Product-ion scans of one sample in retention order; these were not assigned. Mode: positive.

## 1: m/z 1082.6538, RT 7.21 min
155.006 24
341.306 259
342.311 79
421.273 25
464.310 171
465.324 29
482.261 57
482.324 999
483.327 206
484.335 37

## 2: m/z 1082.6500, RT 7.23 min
184.070 49
341.305 302
342.308 116
343.311 31
464.309 118
465.294 31
482.324 999
483.329 356
484.344 71
504.314 51

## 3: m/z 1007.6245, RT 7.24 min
184.072 999
185.083 65
341.302 158
482.327 235
483.326 48
524.302 54
524.366 717
525.374 159
526.279 76
526.376 54

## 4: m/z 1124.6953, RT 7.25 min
106.049 37
184.072 472
341.302 56
508.304 56
524.369 999
525.373 282
526.312 190
526.381 78
527.314 60
546.348 38

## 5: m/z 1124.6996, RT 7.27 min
184.072 406
341.303 256
421.278 106
508.291 167
524.371 999
525.378 330
526.315 623
526.399 69
527.317 72
527.342 84

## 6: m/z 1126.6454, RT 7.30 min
184.069 315
341.308 394
342.314 97
421.268 151
508.300 144
509.292 99
524.365 634
525.377 222
526.314 999
527.315 162

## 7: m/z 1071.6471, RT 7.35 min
104.107 350
487.277 45
524.368 146
525.373 78
546.353 999
547.302 38
547.358 261
548.344 47
548.397 48
1069.725 181

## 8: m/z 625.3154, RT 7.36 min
283.024 76
393.967 91
413.981 84
455.986 69
475.995 63
477.982 105
540.007 187
558.018 85
622.031 999
623.034 394

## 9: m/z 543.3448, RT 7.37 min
86.097 44
104.107 999
105.110 45
146.983 88
184.071 60
341.301 68
487.279 829
488.281 86
506.362 104
507.362 44

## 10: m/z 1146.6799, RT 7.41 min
104.106 186
184.070 35
487.272 74
524.371 223
525.379 57
546.283 76
546.352 999
547.357 253
548.291 48
548.357 49

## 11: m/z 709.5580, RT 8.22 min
184.071 84
351.238 80
352.239 59
353.267 999
354.267 235
361.166 36
377.263 35
379.280 627
380.283 165
381.286 48

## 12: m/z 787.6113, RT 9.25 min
162.911 45
164.001 48
184.035 33
184.074 999
185.075 107
385.737 35
645.466 42
647.492 41
649.524 153
782.263 33

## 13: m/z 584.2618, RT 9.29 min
213.092 47
227.118 52
271.107 45
286.127 314
287.137 75
298.132 47
299.092 42
299.137 999
299.219 41
300.145 233

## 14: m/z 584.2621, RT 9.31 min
227.117 46
269.107 33
271.110 26
284.118 27
286.131 267
287.135 60
299.138 999
300.143 209
301.140 20
558.015 25

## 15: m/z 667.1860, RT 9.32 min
133.100 56
621.935 94
622.026 999
623.034 139
631.161 171
632.147 52
633.177 54
639.237 65

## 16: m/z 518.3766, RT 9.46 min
249.063 82
305.134 192
306.134 79
361.191 999
362.199 176
417.257 236
418.221 85
418.251 58
473.325 64
474.328 58

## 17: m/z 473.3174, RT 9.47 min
147.114 106
249.032 54
249.066 715
250.076 54
305.130 582
306.129 158
361.156 76
361.193 999
362.193 246
417.249 98

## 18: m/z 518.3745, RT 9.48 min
122.063 40
249.060 121
305.130 370
361.190 999
362.139 55
362.191 230
417.251 314
418.266 109
473.326 68
474.318 62

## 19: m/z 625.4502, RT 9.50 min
165.090 407
413.976 41
431.388 47
432.378 43
477.991 51
540.005 87
558.010 43
621.936 36
622.030 999
623.033 213

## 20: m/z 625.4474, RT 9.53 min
165.095 81
331.968 66
393.968 73
455.987 48
477.988 78
540.006 220
541.008 125
558.029 104
622.025 999
623.027 368

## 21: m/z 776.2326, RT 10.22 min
167.054 194
184.073 525
223.063 464
299.061 579
355.071 999
356.070 317
357.067 233
359.030 410
371.103 527
429.085 172

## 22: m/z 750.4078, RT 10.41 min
184.016 46
186.072 44
275.090 61
581.468 44
709.376 999
710.387 312
711.302 80
711.375 471
712.387 159

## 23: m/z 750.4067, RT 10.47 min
184.070 70
187.140 29
284.807 26
709.380 999
710.383 451
711.189 25
711.383 585
712.381 232
713.390 41
750.402 37

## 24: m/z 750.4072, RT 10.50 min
159.111 21
385.278 22
709.254 36
709.380 999
710.241 39
710.383 550
711.283 30
711.378 537
712.376 156
750.397 22

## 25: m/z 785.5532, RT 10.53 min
149.131 75
184.071 999
190.902 49
255.129 49
309.164 65
311.264 102
337.282 137
381.303 62
613.482 65
743.451 53

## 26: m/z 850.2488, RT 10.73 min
223.063 442
299.060 443
355.069 999
356.069 381
357.068 250
359.028 232
371.096 394
372.097 164
373.081 217
429.088 203

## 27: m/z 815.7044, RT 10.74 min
161.132 54
167.057 79
184.073 999
239.099 152
285.008 72
299.062 120
300.065 71
341.014 68
355.061 104
710.831 57

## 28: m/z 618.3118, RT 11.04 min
331.948 327
333.063 999
335.065 643
393.971 327
414.971 229
475.998 555
477.990 633
521.213 650
523.212 297
540.019 705

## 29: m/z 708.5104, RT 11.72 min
495.266 999
496.268 295
551.328 992
552.330 413
607.322 110
607.396 777
608.393 468
609.401 106
663.457 436
664.458 344

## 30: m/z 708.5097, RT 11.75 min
439.203 128
495.262 831
496.265 243
497.265 54
551.325 999
552.326 292
607.386 755
608.390 246
663.447 444
664.448 158

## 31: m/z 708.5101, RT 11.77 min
439.200 101
495.265 741
496.266 224
551.326 999
552.329 329
607.389 750
608.391 268
609.397 76
663.451 361
664.456 178

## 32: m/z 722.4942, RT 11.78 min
495.261 173
551.333 128
552.325 117
607.387 251
608.390 78
639.486 105
640.494 112
663.457 173
664.463 59
685.433 999

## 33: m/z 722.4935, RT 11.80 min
495.275 140
496.275 73
551.323 229
607.392 231
608.384 74
609.410 65
639.499 131
663.455 107
685.435 999
686.440 105

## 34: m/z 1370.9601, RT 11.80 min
663.459 205
664.448 137
665.463 49
708.331 40
708.384 33
708.510 999
709.347 29
709.518 396
710.499 91
711.523 35

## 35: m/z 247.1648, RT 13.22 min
107.062 116
108.066 70
124.044 50
124.087 999
125.067 53
125.089 94
148.088 246
161.095 48

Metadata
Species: Mus musculus
Acquired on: maXis
Health: healthy
Extract: methanol-water (7:3)
Material: liver
Treatment: gavage of Glycocholic acid
Method: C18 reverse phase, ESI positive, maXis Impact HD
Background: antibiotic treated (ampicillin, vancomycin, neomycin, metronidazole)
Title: Antibiotic Mice All Tissue
Tags: Antibiotics, Bile Acids, Mice tissue
